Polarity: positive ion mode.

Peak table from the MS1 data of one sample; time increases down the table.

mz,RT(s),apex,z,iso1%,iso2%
426.406,892,3.6e1,-,-,-
443.327,892,3.3e1,-,-,-
455.359,892,2.8e1,-,-,-
465.400,893,5.0e1,-,-,-
447.354,893,3.2e1,-,-,-
562.518,893,5.1e1,-,-,-
580.563,893,4.8e1,-,-,-
512.407,894,7.5e1,-,-,-
592.552,894,5.1e1,-,-,-
538.512,894,4.8e1,-,-,-
507.457,894,4.4e1,-,-,-
634.614,894,4.0e1,-,-,-
115.965,894,3.4e1,-,-,-
646.608,894,3.1e1,-,-,-
271.284,894,2.8e1,-,-,-
593.572,894,2.8e1,-,-,-
658.499,894,8.7e1,-,-,-
572.438,894,6.7e1,-,-,-
571.456,894,5.7e1,-,-,-
502.430,894,4.6e1,-,-,-
617.581,894,3.1e1,-,-,-
540.546,894,3.0e1,-,-,-
423.344,895,5.1e1,-,-,-
574.514,895,5.1e1,-,-,-
469.443,895,4.7e1,-,-,-
620.599,895,4.1e1,-,-,-
790.568,895,3.9e1,-,-,-
486.393,895,2.9e1,-,-,-
475.396,895,2.8e1,-,-,-
518.463,896,8.3e1,-,-,-
488.411,896,3.7e1,-,-,-
576.538,896,5.3e1,-,-,-
145.959,896,5.0e1,-,-,-
529.419,896,4.9e1,-,-,-
604.560,896,4.7e1,-,-,-
485.377,896,4.3e1,-,-,-
462.405,896,3.6e1,-,-,-
572.429,897,7.5e1,-,-,-
142.991,897,4.1e1,-,-,-
336.293,897,3.0e1,-,-,-
504.450,897,7.5e1,-,-,-
618.583,897,4.8e1,-,-,-
632.588,897,3.6e1,-,-,-
442.429,897,3.4e1,-,-,-
780.542,897,3.3e1,-,-,-
561.496,897,3.1e1,-,-,-
533.478,898,4.2e1,-,-,-
439.383,898,3.8e1,-,-,-
428.413,898,3.5e1,-,-,-
624.631,898,3.3e1,-,-,-
650.635,898,3.0e1,-,-,-
491.431,898,4.4e1,-,-,-
577.533,898,3.5e1,-,-,-
620.608,898,3.4e1,-,-,-
575.521,898,3.1e1,-,-,-
525.515,898,3.1e1,-,-,-
672.507,899,5.7e1,-,-,-
379.303,899,4.9e1,-,-,-
526.525,899,3.1e1,-,-,-
448.378,899,3.1e1,-,-,-
606.580,899,5.4e1,-,-,-
408.360,899,5.1e1,-,-,-
156.997,899,3.6e1,-,-,-
582.587,899,3.6e1,-,-,-
394.350,899,3.5e1,-,-,-
183.967,899,3.0e1,-,-,-
630.467,899,2.8e1,-,-,-
495.453,900,5.9e1,-,-,-
145.956,900,5.7e1,-,-,-
436.378,900,5.0e1,-,-,-
380.333,900,4.7e1,-,-,-
174.961,900,4.2e1,-,-,-
462.393,900,4.1e1,-,-,-
453.781,900,3.2e1,-,-,-
494.800,900,2.8e1,-,-,-
581.578,900,2.7e1,-,-,-
410.347,900,8.9e1,1,44,-
702.525,900,7.0e1,-,-,-
746.552,900,5.8e1,-,-,-
498.496,900,5.1e1,-,-,-
488.411,900,4.2e1,-,-,-
648.618,900,3.8e1,-,-,-
514.428,900,3.4e1,-,-,-
568.468,900,3.3e1,-,-,-
444.347,900,2.9e1,-,-,-
614.478,901,1.1e2,-,-,-
550.522,901,6.4e1,-,-,-
578.553,901,6.1e1,-,-,-
566.545,901,5.8e1,-,-,-
519.457,901,3.9e1,-,-,-
612.529,901,3.6e1,-,-,-
452.403,901,1.0e2,-,-,-
476.413,901,6.3e1,-,-,-
335.277,901,6.2e1,-,-,-
540.436,901,5.5e1,-,-,-
516.441,901,5.4e1,-,-,-
396.331,901,5.2e1,-,-,-
588.543,901,4.6e1,-,-,-
442.435,901,4.3e1,-,-,-
499.396,901,4.0e1,-,-,-
593.569,901,3.9e1,-,-,-
564.537,902,6.4e1,-,-,-
590.555,902,6.3e1,-,-,-
535.486,902,5.4e1,-,-,-
380.326,902,5.0e1,-,-,-
557.457,902,3.4e1,-,-,-
804.577,902,2.7e1,-,-,-
616.452,902,4.7e1,-,-,-
477.415,902,4.0e1,-,-,-
397.332,902,3.5e1,-,-,-
561.516,902,2.7e1,-,-,-
658.506,903,9.0e1,-,-,-
445.320,903,6.8e1,-,-,-
592.565,903,5.9e1,-,-,-
634.616,903,5.0e1,-,-,-
558.487,903,4.6e1,-,-,-
554.561,903,4.4e1,-,-,-
545.476,903,3.8e1,-,-,-
291.251,903,3.5e1,-,-,-
730.548,903,3.1e1,-,-,-
620.255,903,9.7e1,-,-,-
524.507,903,8.1e1,-,-,-
507.468,903,6.1e1,-,-,-
662.640,903,4.4e1,-,-,-
568.572,903,4.3e1,-,-,-
531.460,903,4.2e1,-,-,-
780.541,903,3.9e1,-,-,-
559.483,903,3.7e1,-,-,-
357.260,903,3.3e1,-,-,-
804.592,903,3.1e1,-,-,-
704.513,903,2.9e1,-,-,-
478.433,904,9.5e1,-,-,-
454.367,904,9.0e1,-,-,-
604.551,904,5.8e1,-,-,-
493.442,904,5.3e1,-,-,-
450.401,904,4.9e1,-,-,-
394.336,904,3.4e1,-,-,-
577.548,904,3.3e1,-,-,-
609.613,904,3.3e1,-,-,-
605.564,904,3.1e1,-,-,-
568.458,904,2.9e1,-,-,-
702.520,904,7.1e1,-,-,-
566.553,904,7.0e1,-,-,-
512.404,904,6.9e1,-,-,-
519.460,904,5.7e1,-,-,-
401.289,904,5.2e1,-,-,-
496.411,904,5.2e1,-,-,-
165.994,904,5.2e1,-,-,-
547.489,904,3.8e1,-,-,-
449.374,904,3.6e1,-,-,-
447.369,904,3.0e1,-,-,-
564.538,905,7.9e1,-,-,-
422.367,905,5.4e1,-,-,-
149.027,905,4.7e1,-,-,-
491.431,905,4.5e1,-,-,-
485.381,905,4.5e1,-,-,-
448.374,905,3.8e1,-,-,-
427.387,905,2.8e1,-,-,-
511.493,905,5.2e1,-,-,-
620.595,905,5.0e1,-,-,-
479.426,905,5.0e1,-,-,-
526.518,905,4.8e1,-,-,-
659.507,905,4.5e1,-,-,-
525.509,905,4.3e1,-,-,-
642.486,905,4.1e1,-,-,-
542.439,906,8.9e1,-,-,-
544.477,906,6.8e1,-,-,-
142.995,906,5.8e1,-,-,-
408.360,906,5.3e1,-,-,-
146.984,906,4.4e1,-,-,-
760.559,906,4.2e1,-,-,-
603.545,906,3.5e1,-,-,-
425.372,906,3.3e1,-,-,-
678.241,906,3.1e1,-,-,-
433.337,906,3.0e1,-,-,-
536.506,907,8.8e1,-,-,-
530.453,907,7.0e1,-,-,-
470.466,907,6.6e1,-,-,-
582.578,907,5.3e1,-,-,-
588.536,907,5.2e1,-,-,-
652.643,907,3.8e1,-,-,-
273.168,907,3.2e1,-,-,-
618.578,907,5.6e1,-,-,-
110.021,907,5.1e1,-,-,-
607.585,907,4.2e1,-,-,-
241.889,907,3.2e1,-,-,-
486.388,907,3.0e1,-,-,-
183.970,907,2.8e1,-,-,-
466.431,908,1.2e2,-,-,-
658.498,908,9.7e1,-,-,-
548.505,908,9.1e1,-,-,-
524.511,908,7.9e1,-,-,-
498.497,908,5.1e1,-,-,-
477.413,908,4.3e1,-,-,-
462.404,908,3.7e1,-,-,-
499.385,908,3.0e1,-,-,-
682.589,908,2.8e1,-,-,-
526.427,908,1.0e2,-,-,-
518.457,908,8.9e1,-,-,-
481.450,908,7.2e1,-,-,-
484.481,908,6.8e1,-,-,-
760.570,908,5.2e1,-,-,-
467.422,908,5.1e1,-,-,-
540.538,908,4.7e1,-,-,-
443.326,908,4.7e1,-,-,-
559.480,908,4.5e1,-,-,-
780.526,908,3.8e1,-,-,-
619.440,908,3.0e1,-,-,-
336.297,908,2.9e1,-,-,-
572.459,909,1.2e2,-,-,-
578.549,909,9.2e1,-,-,-
542.425,909,8.3e1,-,-,-
550.515,909,7.9e1,-,-,-
529.418,909,6.5e1,-,-,-
445.320,909,6.3e1,-,-,-
593.556,909,4.5e1,-,-,-
575.530,909,4.3e1,-,-,-
421.352,909,4.2e1,-,-,-
313.904,909,3.9e1,-,-,-
621.594,909,3.7e1,-,-,-
650.652,909,3.2e1,-,-,-
270.278,909,3.1e1,-,-,-
471.464,909,2.9e1,-,-,-
338.343,909,2.8e1,-,-,-
570.452,909,1.1e2,-,-,-
452.409,909,9.5e1,-,-,-
101.012,909,5.0e1,-,-,-
436.382,909,4.7e1,-,-,-
256.915,909,4.5e1,-,-,-
156.996,909,4.1e1,-,-,-
449.368,909,3.7e1,-,-,-
637.631,909,2.9e1,-,-,-
103.960,909,2.7e1,-,-,-
111.280,910,7.4e1,-,-,-
604.564,910,7.2e1,-,-,-
453.785,910,6.2e1,-,-,-
366.314,910,6.1e1,-,-,-
435.361,910,5.0e1,-,-,-
357.255,910,4.4e1,-,-,-
117.963,910,4.2e1,-,-,-
149.953,910,3.7e1,-,-,-
409.357,910,3.4e1,-,-,-
661.625,910,2.9e1,-,-,-
188.979,910,2.7e1,-,-,-
495.461,910,7.7e1,-,-,-
746.547,910,6.9e1,-,-,-
366.319,910,6.5e1,-,-,-
610.594,910,5.6e1,-,-,-
644.582,910,5.5e1,-,-,-
479.434,910,5.0e1,-,-,-
630.586,910,4.8e1,-,-,-
513.407,910,4.8e1,-,-,-
575.407,910,3.9e1,-,-,-
435.368,910,3.8e1,-,-,-
664.465,910,3.1e1,-,-,-
702.524,911,7.3e1,-,-,-
571.464,911,6.9e1,-,-,-
622.611,911,6.7e1,-,-,-
453.411,911,5.8e1,-,-,-
527.426,911,5.5e1,-,-,-
463.385,911,5.2e1,-,-,-
499.402,911,4.3e1,-,-,-
624.628,911,4.3e1,-,-,-
291.256,911,3.9e1,-,-,-
513.399,911,3.1e1,-,-,-
678.667,911,3.0e1,-,-,-
322.294,911,2.8e1,-,-,-
630.566,911,5.8e1,-,-,-
471.469,911,2.9e1,-,-,-
102.090,911,2.7e1,-,-,-
282.276,912,7.5e1,-,-,-
604.570,912,6.3e1,-,-,-
634.604,912,5.6e1,-,-,-
442.429,912,5.1e1,-,-,-
790.584,912,5.0e1,-,-,-
517.442,912,4.8e1,-,-,-
607.583,912,4.8e1,-,-,-
515.425,912,4.5e1,-,-,-
609.607,912,4.3e1,-,-,-
477.400,912,4.2e1,-,-,-
616.452,912,4.2e1,-,-,-
555.445,912,3.3e1,-,-,-
394.341,912,3.1e1,-,-,-
393.318,912,2.9e1,-,-,-
468.443,912,1.2e2,-,-,-
484.473,912,7.9e1,-,-,-
396.333,912,6.7e1,-,-,-
379.304,912,5.2e1,-,-,-
638.640,912,5.1e1,-,-,-
467.439,912,4.7e1,-,-,-
663.459,912,3.4e1,-,-,-
137.968,912,2.9e1,-,-,-
223.990,913,1.1e2,-,-,-
142.993,913,7.4e1,-,-,-
535.492,913,7.4e1,-,-,-
245.884,913,7.1e1,-,-,-
503.422,913,5.4e1,-,-,-
383.217,913,4.9e1,-,-,-
568.455,913,3.7e1,-,-,-
419.331,913,3.3e1,-,-,-
500.416,913,3.2e1,-,-,-
577.395,913,3.1e1,-,-,-
570.461,913,1.2e2,-,-,-
100.014,913,9.0e1,-,-,-
490.429,913,8.6e1,-,-,-
485.385,913,5.5e1,-,-,-
408.361,913,5.5e1,-,-,-
640.545,913,4.2e1,-,-,-
448.370,913,3.9e1,-,-,-
437.378,913,3.6e1,-,-,-
241.889,913,3.5e1,-,-,-
587.524,913,3.3e1,-,-,-
183.965,913,2.8e1,-,-,-
518.463,914,9.7e1,-,-,-
115.968,914,8.6e1,-,-,-
423.352,914,6.4e1,-,-,-
549.499,914,6.2e1,-,-,-
526.528,914,5.6e1,-,-,-
537.500,914,5.5e1,-,-,-
421.347,914,5.4e1,-,-,-
565.537,914,5.2e1,-,-,-
674.643,914,4.0e1,-,-,-
394.349,914,3.6e1,-,-,-
791.577,914,3.1e1,-,-,-
556.449,914,9.4e1,-,-,-
581.570,914,4.4e1,-,-,-
686.525,914,4.0e1,-,-,-
698.613,914,3.3e1,-,-,-
427.385,914,3.2e1,-,-,-
472.474,914,3.0e1,-,-,-
636.622,915,6.6e1,-,-,-
547.493,915,5.6e1,-,-,-
512.513,915,7.8e1,-,-,-
401.290,915,6.9e1,-,-,-
615.496,915,6.3e1,-,-,-
286.906,915,6.1e1,-,-,-
101.510,915,6.0e1,-,-,-
554.439,915,6.0e1,-,-,-
422.357,915,5.8e1,-,-,-
582.582,915,5.6e1,-,-,-
716.543,915,5.6e1,-,-,-
158.966,915,3.6e1,-,-,-
174.961,915,3.6e1,-,-,-
102.085,915,3.4e1,-,-,-
744.557,915,3.1e1,-,-,-
542.439,916,9.9e1,-,-,-
515.410,916,4.5e1,-,-,-
111.327,916,4.4e1,-,-,-
511.387,916,4.1e1,-,-,-
688.519,916,3.1e1,-,-,-
174.969,916,3.1e1,-,-,-
185.993,916,2.8e1,-,-,-
614.480,916,1.2e2,-,-,-
478.435,916,9.2e1,-,-,-
504.442,916,9.2e1,-,-,-
445.316,916,7.7e1,-,-,-
530.461,916,7.6e1,-,-,-
142.996,916,7.3e1,-,-,-
493.444,916,7.0e1,-,-,-
401.284,916,7.0e1,-,-,-
423.343,916,6.4e1,-,-,-
646.606,916,5.1e1,-,-,-
463.392,916,5.1e1,-,-,-
453.418,916,4.9e1,-,-,-
616.457,916,4.8e1,-,-,-
449.376,916,4.5e1,-,-,-
452.410,917,9.4e1,-,-,-
608.597,917,7.3e1,-,-,-
573.465,917,7.2e1,-,-,-
282.282,917,6.7e1,-,-,-
525.508,917,6.5e1,-,-,-
465.400,917,6.4e1,-,-,-
165.995,917,6.0e1,-,-,-
291.254,917,4.3e1,-,-,-
474.399,917,4.1e1,-,-,-
117.964,917,3.5e1,-,-,-
647.626,917,3.1e1,-,-,-
672.506,917,5.9e1,1,56,-
450.398,917,5.8e1,-,-,-
494.804,917,5.7e1,-,-,-
644.607,917,4.7e1,-,-,-
447.353,917,4.1e1,-,-,-
554.169,917,4.0e1,-,-,-
562.524,918,1.1e2,-,-,-
495.460,918,9.4e1,-,-,-
424.362,918,8.5e1,-,-,-
592.558,918,8.4e1,-,-,-
282.279,918,6.4e1,-,-,-
557.459,918,5.5e1,-,-,-
503.417,918,5.4e1,-,-,-
156.993,918,4.8e1,-,-,-
425.367,918,4.1e1,-,-,-
514.514,918,3.0e1,-,-,-
113.968,918,2.8e1,-,-,-
636.609,918,6.6e1,-,-,-
577.533,918,5.6e1,-,-,-
539.512,918,4.8e1,-,-,-
409.346,918,4.5e1,-,-,-
313.909,918,4.3e1,-,-,-
747.543,918,4.1e1,-,-,-
